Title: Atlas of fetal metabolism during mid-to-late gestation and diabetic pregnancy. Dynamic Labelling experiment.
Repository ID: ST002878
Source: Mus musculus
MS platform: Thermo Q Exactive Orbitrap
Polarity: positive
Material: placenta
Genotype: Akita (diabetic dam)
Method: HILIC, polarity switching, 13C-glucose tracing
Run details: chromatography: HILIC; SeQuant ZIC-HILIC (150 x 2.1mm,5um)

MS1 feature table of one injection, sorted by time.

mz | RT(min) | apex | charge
132.102 | 17.29 | 3.8e3 | -
440.836 | 17.29 | 3.0e3 | -
136.105 | 17.29 | 2.5e3 | -
173.136 | 17.35 | 4.5e3 | -
165.127 | 17.35 | 3.2e3 | -
131.081 | 17.35 | 3.0e3 | -
418.891 | 17.35 | 2.8e3 | -
555.813 | 17.35 | 2.8e3 | -
101.079 | 17.35 | 2.6e3 | -
585.988 | 17.40 | 3.8e3 | -
478.874 | 17.40 | 3.4e3 | -
177.127 | 17.40 | 3.1e3 | -
174.112 | 17.40 | 2.5e3 | -
212.077 | 17.46 | 5.9e3 | -
224.127 | 17.46 | 3.2e3 | -
179.106 | 17.46 | 2.9e3 | -
254.063 | 17.46 | 2.6e3 | -
160.966 | 17.51 | 2.5e3 | -
314.178 | 17.57 | 3.7e3 | -
137.059 | 17.57 | 2.8e3 | -
313.982 | 17.62 | 3.8e3 | -
376.936 | 17.62 | 3.6e3 | -
140.081 | 17.62 | 3.5e3 | -
377.932 | 17.68 | 3.7e3 | -
136.112 | 17.68 | 3.7e3 | -
81.045 | 17.68 | 3.4e3 | -
298.922 | 17.73 | 3.3e3 | -
691.791 | 17.73 | 3.1e3 | -
240.930 | 17.73 | 2.7e3 | -
194.098 | 17.78 | 6.1e3 | -
129.138 | 17.78 | 4.6e3 | -
658.786 | 17.78 | 3.9e3 | -
271.226 | 17.78 | 3.3e3 | -
249.184 | 17.78 | 3.2e3 | -
154.122 | 17.78 | 3.0e3 | -
166.086 | 17.78 | 3.0e3 | -
279.100 | 17.78 | 2.6e3 | -
157.170 | 17.84 | 3.6e3 | -
148.060 | 17.84 | 2.4e3 | -
181.086 | 17.89 | 2.7e3 | -
131.106 | 17.94 | 4.6e3 | -
165.091 | 17.94 | 3.6e3 | -
454.813 | 17.94 | 3.4e3 | -
268.103 | 17.94 | 3.3e3 | -
344.890 | 17.94 | 3.2e3 | -
150.091 | 17.94 | 2.9e3 | -
262.143 | 17.94 | 2.9e3 | -
195.137 | 18.00 | 5.0e3 | -
439.839 | 18.00 | 4.8e3 | -
123.092 | 18.00 | 3.5e3 | -
103.087 | 18.00 | 3.4e3 | -
96.064 | 18.05 | 3.1e3 | -
194.136 | 18.05 | 2.6e3 | -
113.096 | 18.11 | 3.9e3 | -
129.127 | 18.11 | 3.8e3 | -
200.128 | 18.11 | 3.4e3 | -
137.065 | 18.16 | 4.6e3 | -
209.059 | 18.16 | 3.9e3 | -
133.086 | 18.16 | 3.3e3 | -
102.128 | 18.16 | 3.0e3 | -
117.102 | 18.27 | 4.5e3 | -
212.114 | 18.27 | 3.8e3 | -
476.836 | 18.27 | 3.7e3 | -
162.076 | 18.27 | 3.6e3 | -
200.950 | 18.33 | 3.7e3 | -
212.081 | 18.38 | 1.1e4 | -
85.040 | 18.38 | 2.8e3 | -
212.084 | 18.44 | 2.8e4 | -
244.944 | 18.44 | 3.9e3 | -
347.965 | 18.49 | 3.0e3 | -
166.086 | 18.49 | 2.7e3 | -
356.890 | 18.54 | 4.3e3 | -
204.122 | 18.54 | 4.3e3 | -
478.874 | 18.54 | 3.6e3 | -
357.925 | 18.54 | 3.3e3 | -
360.901 | 18.54 | 3.3e3 | -
250.891 | 18.54 | 3.2e3 | -
255.231 | 18.54 | 3.0e3 | -
119.039 | 18.60 | 8.7e4 | -
377.932 | 18.60 | 4.1e3 | -
169.133 | 18.60 | 4.1e3 | -
391.959 | 18.60 | 3.7e3 | -
85.065 | 18.60 | 3.3e3 | -
191.053 | 18.65 | 6.1e3 | -
316.949 | 18.65 | 2.6e3 | -
344.226 | 18.71 | 4.2e3 | -
252.024 | 18.71 | 3.8e3 | -
264.158 | 18.71 | 3.6e3 | -
187.096 | 18.71 | 3.2e3 | -
418.891 | 18.71 | 3.0e3 | -
212.108 | 18.76 | 1.2e4 | -
496.868 | 18.76 | 6.3e3 | -
155.081 | 18.76 | 4.0e3 | -
136.112 | 18.76 | 3.5e3 | -
276.906 | 18.76 | 2.9e3 | -
452.879 | 18.81 | 2.5e4 | -
676.797 | 18.81 | 4.4e3 | -
399.143 | 18.81 | 4.0e3 | -
174.112 | 18.81 | 3.1e3 | -
168.101 | 18.81 | 2.8e3 | -
438.882 | 18.87 | 7.9e3 | -
620.789 | 18.87 | 4.1e3 | -
259.964 | 18.87 | 4.0e3 | -
468.852 | 18.87 | 3.9e3 | -
274.931 | 18.87 | 3.8e3 | -
256.983 | 18.92 | 2.4e4 | -
317.933 | 18.92 | 5.8e3 | -
652.838 | 18.92 | 4.1e3 | -
179.106 | 18.92 | 3.5e3 | -
122.071 | 18.92 | 2.8e3 | -
221.016 | 18.98 | 1.4e4 | -
477.871 | 18.98 | 3.7e3 | -
444.845 | 18.98 | 3.2e3 | -
212.103 | 19.04 | 2.4e4 | -
572.825 | 19.04 | 8.3e3 | -
368.894 | 19.04 | 5.4e3 | -
353.933 | 19.04 | 3.9e3 | -
555.813 | 19.04 | 3.6e3 | -
102.128 | 19.04 | 3.4e3 | -
709.796 | 19.04 | 3.3e3 | -
165.127 | 19.04 | 3.0e3 | -
338.907 | 19.09 | 1.4e4 | -
280.982 | 19.09 | 1.0e4 | -
215.016 | 19.09 | 3.7e3 | -
314.178 | 19.09 | 3.7e3 | -
455.908 | 19.09 | 3.5e3 | -
674.759 | 19.09 | 3.2e3 | -
334.960 | 19.15 | 7.0e3 | -
394.875 | 19.15 | 5.1e3 | -
148.060 | 19.15 | 4.1e3 | -
308.090 | 19.15 | 4.0e3 | -
236.080 | 19.15 | 3.3e3 | -
532.831 | 19.15 | 3.1e3 | -
167.143 | 19.15 | 3.1e3 | -
250.999 | 19.15 | 2.7e3 | -
329.954 | 19.20 | 5.4e3 | -
212.127 | 19.20 | 5.2e3 | -
188.128 | 19.20 | 4.0e3 | -
212.117 | 19.20 | 3.1e3 | -
297.959 | 19.26 | 2.3e4 | -
149.132 | 19.26 | 3.4e3 | -
322.909 | 19.31 | 3.0e3 | -
375.936 | 19.37 | 2.3e4 | -
315.079 | 19.37 | 2.0e4 | -
375.902 | 19.37 | 1.3e4 | -
354.917 | 19.37 | 5.2e3 | -
212.075 | 19.37 | 4.7e3 | -
209.153 | 19.37 | 3.9e3 | -
461.898 | 19.37 | 3.5e3 | -
256.263 | 19.37 | 3.3e3 | -
300.884 | 19.37 | 3.1e3 | -
495.846 | 19.37 | 2.8e3 | -
352.920 | 19.42 | 5.2e4 | -
257.967 | 19.42 | 3.2e4 | -
335.943 | 19.42 | 8.5e3 | -
312.943 | 19.42 | 7.9e3 | -
212.061 | 19.42 | 5.3e3 | -
294.917 | 19.42 | 4.2e3 | -
187.096 | 19.42 | 3.9e3 | -
347.965 | 19.42 | 3.7e3 | -
373.944 | 19.42 | 3.4e3 | -
454.870 | 19.47 | 5.7e3 | -
197.117 | 19.47 | 4.0e3 | -
472.865 | 19.47 | 3.9e3 | -
154.122 | 19.47 | 3.3e3 | -
478.874 | 19.47 | 3.0e3 | -
346.981 | 19.53 | 7.4e3 | -
200.128 | 19.53 | 3.2e3 | -
163.115 | 19.59 | 4.2e3 | -
160.967 | 19.59 | 2.9e3 | -
274.993 | 19.64 | 2.0e4 | -
786.779 | 19.64 | 4.9e3 | -
112.116 | 19.64 | 4.1e3 | -
454.813 | 19.64 | 3.4e3 | -
110.105 | 19.64 | 2.9e3 | -
313.941 | 19.69 | 6.6e3 | -
99.081 | 19.69 | 4.1e3 | -
147.080 | 19.75 | 9.6e3 | -
212.114 | 19.75 | 5.3e3 | -
260.942 | 19.75 | 3.5e3 | -
194.136 | 19.75 | 3.1e3 | -
299.257 | 19.81 | 4.2e3 | -
151.086 | 19.81 | 4.0e3 | -
223.168 | 19.81 | 3.5e3 | -
258.966 | 19.81 | 3.5e3 | -
268.103 | 19.86 | 3.4e3 | -
212.164 | 19.86 | 3.3e3 | -
482.846 | 19.91 | 3.1e3 | -
187.107 | 19.97 | 4.2e3 | -
149.096 | 19.97 | 3.9e3 | -
271.226 | 19.97 | 3.4e3 | -
170.081 | 19.97 | 3.1e3 | -
102.128 | 20.02 | 2.8e3 | -
471.881 | 20.08 | 5.3e3 | -
149.132 | 20.08 | 3.5e3 | -
652.838 | 20.13 | 3.9e3 | -
121.966 | 20.13 | 3.1e3 | -
115.087 | 20.13 | 3.0e3 | -
156.974 | 20.18 | 7.7e3 | -
356.890 | 20.18 | 3.9e3 | -
